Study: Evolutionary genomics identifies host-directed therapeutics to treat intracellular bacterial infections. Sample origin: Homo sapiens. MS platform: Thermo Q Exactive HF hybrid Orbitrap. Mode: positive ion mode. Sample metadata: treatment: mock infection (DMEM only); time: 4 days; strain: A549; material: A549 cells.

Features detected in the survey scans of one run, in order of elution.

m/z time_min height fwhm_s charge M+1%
337.2345 0.41 1.2e6 3 1 18
294.9385 0.42 4.8e6 1 - -
520.3326 0.42 2.2e6 6 1 25
422.1642 0.42 1.4e6 2 1 27
564.3590 0.42 1.3e6 6 1 26
608.3854 0.42 9.4e5 6 1 28
275.1098 0.42 9.0e5 3 - -
319.1360 0.42 8.5e5 2 - -
498.9009 0.43 9.3e6 2 1 8
305.1568 0.43 8.5e6 2 1 13
566.8883 0.43 6.0e6 2 1 9
359.2400 0.43 5.5e6 2 1 17
634.8757 0.43 3.8e6 2 1 12
349.1829 0.43 3.8e6 2 1 12
432.2802 0.43 3.5e6 6 1 18
388.2539 0.43 3.5e6 6 1 15
702.8631 0.43 3.0e6 2 - -
476.3062 0.43 3.0e6 6 1 23
393.2091 0.43 2.9e6 2 1 24
437.2355 0.43 2.6e6 2 1 19
770.8502 0.43 2.1e6 2 - -
242.9253 0.43 1.9e6 2 - -
365.1570 0.43 1.9e6 2 - -
481.2616 0.43 1.8e6 2 1 27
838.8375 0.43 1.7e6 2 - -
446.8874 0.43 1.5e6 2 - -
375.2140 0.43 1.3e6 2 - -
409.1831 0.43 1.3e6 2 - -
353.1568 0.43 1.3e6 2 1 16
525.2879 0.43 1.2e6 2 - -
906.8254 0.43 1.2e6 2 - -
378.8999 0.43 1.2e6 2 - -
453.2094 0.43 1.2e6 2 - -
346.1641 0.43 1.1e6 2 1 25
974.8124 0.43 1.1e6 2 - -
309.1305 0.43 1.1e6 3 - -
302.2182 0.43 1.1e6 2 1 15
425.2871 0.43 1.0e6 3 1 24
331.2086 0.43 9.5e5 2 - -
327.2010 0.43 9.5e5 6 - -
